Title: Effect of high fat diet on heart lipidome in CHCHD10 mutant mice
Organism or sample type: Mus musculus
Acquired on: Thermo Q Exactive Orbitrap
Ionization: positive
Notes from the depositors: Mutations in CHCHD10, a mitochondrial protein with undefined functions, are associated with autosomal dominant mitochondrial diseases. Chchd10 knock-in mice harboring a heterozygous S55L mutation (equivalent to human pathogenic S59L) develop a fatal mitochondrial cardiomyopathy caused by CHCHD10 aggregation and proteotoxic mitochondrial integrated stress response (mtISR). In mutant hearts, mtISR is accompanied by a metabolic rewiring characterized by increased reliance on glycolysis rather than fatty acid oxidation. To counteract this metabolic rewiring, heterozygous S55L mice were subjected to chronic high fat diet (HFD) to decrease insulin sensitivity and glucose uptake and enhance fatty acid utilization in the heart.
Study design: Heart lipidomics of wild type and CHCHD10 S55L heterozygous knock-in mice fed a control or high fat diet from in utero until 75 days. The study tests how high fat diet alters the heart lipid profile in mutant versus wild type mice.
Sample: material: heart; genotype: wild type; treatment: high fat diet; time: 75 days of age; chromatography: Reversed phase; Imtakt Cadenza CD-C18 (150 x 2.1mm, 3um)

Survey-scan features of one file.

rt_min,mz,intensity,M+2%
25.26,662.9480,8.3e5,-
25.26,750.5589,5.9e5,-
25.26,907.9439,4.2e5,-
25.26,482.4053,4.0e5,-
25.26,550.6280,3.9e5,-
25.28,885.7865,2.2e6,23
25.28,997.8524,5.7e5,-
25.28,818.7954,4.8e5,-
25.28,510.5601,4.4e5,-
25.28,836.7679,3.0e5,-
25.30,914.8504,5.6e6,-
25.30,1036.9226,2.1e6,-
25.30,1127.0604,1.9e6,37
25.30,890.8134,5.2e5,-
25.30,660.9526,4.5e5,-
25.30,901.7628,3.8e5,-
25.30,1157.0393,3.4e5,-
25.32,1010.9047,4.2e6,-
25.32,919.8067,7.9e5,-
25.32,1062.9362,4.2e5,-
25.32,1183.0564,3.6e5,-
25.32,850.8203,3.6e5,-
25.34,971.8372,1.6e6,-
25.34,977.8460,5.0e5,-
25.36,972.8926,4.5e6,-
25.36,371.3154,4.0e6,-
25.36,945.8217,1.4e6,-
25.36,998.9079,1.1e6,-
25.36,880.7476,6.6e5,-
25.36,663.9487,5.0e5,-
25.36,1015.8654,4.6e5,-
25.36,949.8546,4.5e5,-
25.36,1050.9779,4.3e5,-
25.36,924.8474,3.9e5,-
25.36,1024.9670,3.8e5,-
25.36,857.7538,3.0e5,-
25.36,929.7580,3.0e5,-
25.38,920.8625,5.3e6,33
25.38,675.6772,1.9e6,12
25.38,666.6176,3.0e5,-
25.40,947.8368,1.0e6,-
25.40,895.8515,9.3e5,40
25.40,680.6325,8.6e5,-
25.40,1026.9932,7.5e5,29
25.40,668.6334,5.9e5,-
25.40,673.5885,3.5e5,-
25.42,858.8265,1.6e6,18
25.42,645.6174,5.5e5,-
25.42,643.6016,4.6e5,-
25.42,863.7836,3.4e5,-
25.44,832.8105,2.0e6,20
25.44,837.7680,4.7e5,-
25.46,1012.9230,3.2e6,-
25.46,895.8080,1.8e6,19
25.46,1018.9149,1.1e6,-
25.46,806.7952,8.3e5,-
25.46,899.8420,4.8e5,-
25.46,873.8275,4.2e5,-
25.46,1000.9665,3.4e5,-
25.46,1017.8794,3.3e5,-
25.48,591.5705,3.4e6,-
25.48,869.7921,2.8e6,17
25.48,921.8230,1.6e6,17
25.48,991.8639,1.6e6,-
25.48,847.8101,9.3e5,-
25.48,619.6018,8.6e5,-
25.48,617.5860,6.6e5,-
25.48,1024.9190,4.1e5,-
25.48,1070.9997,3.9e5,-
25.48,974.9478,3.4e5,-
25.48,885.7691,3.1e5,-
25.48,1056.9871,3.1e5,-
25.50,965.8483,2.6e6,-
25.50,565.5548,2.4e6,11
25.50,1044.9865,9.5e5,23
25.50,593.5858,6.9e5,-
25.50,1030.9719,6.3e5,31
25.50,948.9322,6.2e5,-
25.50,872.8396,5.4e5,-
25.50,537.5221,4.3e5,-
25.50,736.0618,3.5e5,-
25.50,981.8233,3.5e5,-
25.52,838.8218,3.2e6,19
25.52,843.7767,8.9e5,-
25.52,821.7925,3.3e5,-
25.52,1005.9600,3.1e5,-
25.54,939.8318,1.7e6,22
25.54,1020.9296,7.4e5,-
25.54,1018.9705,6.2e5,40
25.54,846.8269,5.3e5,-
25.54,661.9519,4.2e5,-
25.54,664.9459,3.3e5,-
25.54,915.8162,3.0e5,-
25.56,908.8632,5.1e6,35
25.56,968.8988,4.1e6,-
25.56,884.8422,8.6e5,-
25.56,913.8168,5.4e5,-
25.56,820.8106,3.3e5,-
25.56,501.4086,3.0e5,-
25.60,973.8534,7.1e5,-
